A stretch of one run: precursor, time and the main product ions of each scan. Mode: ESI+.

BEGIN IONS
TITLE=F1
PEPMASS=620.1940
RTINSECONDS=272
163.153 201
187.045 184
229.089 274
243.066 266
246.978 214
281.073 630
297.138 223
353.102 197
374.104 189
386.106 999
387.135 189
401.121 283
472.117 193
475.994 206
END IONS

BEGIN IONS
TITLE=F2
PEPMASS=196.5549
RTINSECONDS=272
115.030 117
133.040 222
143.026 261
152.030 113
155.088 97
156.015 84
161.037 909
170.042 999
179.048 301
182.051 298
183.084 98
185.049 204
191.054 130
193.058 328
END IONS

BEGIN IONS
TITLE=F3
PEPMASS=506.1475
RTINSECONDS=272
189.058 31
229.087 72
246.121 38
251.069 656
252.074 74
259.100 350
260.102 81
265.085 353
266.084 62
269.078 98
280.132 56
281.078 999
282.089 55
299.092 175
END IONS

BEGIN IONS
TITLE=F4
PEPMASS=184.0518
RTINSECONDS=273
113.963 126
134.019 99
141.036 155
141.958 213
143.027 111
152.030 307
153.025 96
161.034 654
168.049 126
170.041 999
173.048 108
179.046 99
180.051 120
182.049 386
END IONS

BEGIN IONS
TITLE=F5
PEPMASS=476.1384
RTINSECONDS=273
229.087 397
230.088 48
245.119 122
246.119 31
251.068 999
252.071 96
269.079 221
275.078 28
371.099 77
372.114 23
380.112 40
END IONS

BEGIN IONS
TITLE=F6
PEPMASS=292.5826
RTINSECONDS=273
229.088 21
251.067 999
252.072 101
269.078 170
270.096 35
281.080 41
END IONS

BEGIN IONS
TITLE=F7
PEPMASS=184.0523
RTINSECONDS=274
120.018 205
123.083 171
128.069 202
129.068 157
141.959 540
147.038 175
155.087 181
159.970 253
161.036 999
161.063 164
170.039 414
179.047 404
182.052 951
184.050 198
END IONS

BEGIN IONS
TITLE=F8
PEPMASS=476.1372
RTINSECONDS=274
229.086 258
230.088 21
245.120 41
246.117 25
251.019 25
251.068 999
252.073 111
269.079 184
270.082 24
362.100 26
371.104 111
380.106 40
END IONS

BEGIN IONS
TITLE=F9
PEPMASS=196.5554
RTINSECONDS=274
134.021 210
141.067 115
143.024 227
152.030 497
155.065 136
155.087 101
161.036 900
162.034 113
170.042 999
179.045 291
182.049 278
191.055 141
193.055 248
194.051 101
END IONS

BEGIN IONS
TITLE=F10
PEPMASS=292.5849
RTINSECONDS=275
251.023 32
251.068 999
252.074 137
269.078 209
290.077 37
END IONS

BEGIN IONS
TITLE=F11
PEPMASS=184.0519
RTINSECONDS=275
80.115 146
97.968 335
124.038 128
125.063 140
128.031 143
141.961 414
159.969 387
161.034 652
165.071 181
169.055 175
170.043 999
170.209 140
173.049 332
182.051 431
END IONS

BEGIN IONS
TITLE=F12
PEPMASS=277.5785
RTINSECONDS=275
127.077 144
135.010 117
144.080 105
201.053 180
214.053 117
215.073 114
244.077 150
257.051 147
264.063 126
265.054 117
266.068 438
273.073 153
274.082 126
275.076 999
END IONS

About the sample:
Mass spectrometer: maXis 4G
Run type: blank
Method: maXis 4G LC-MS
Project: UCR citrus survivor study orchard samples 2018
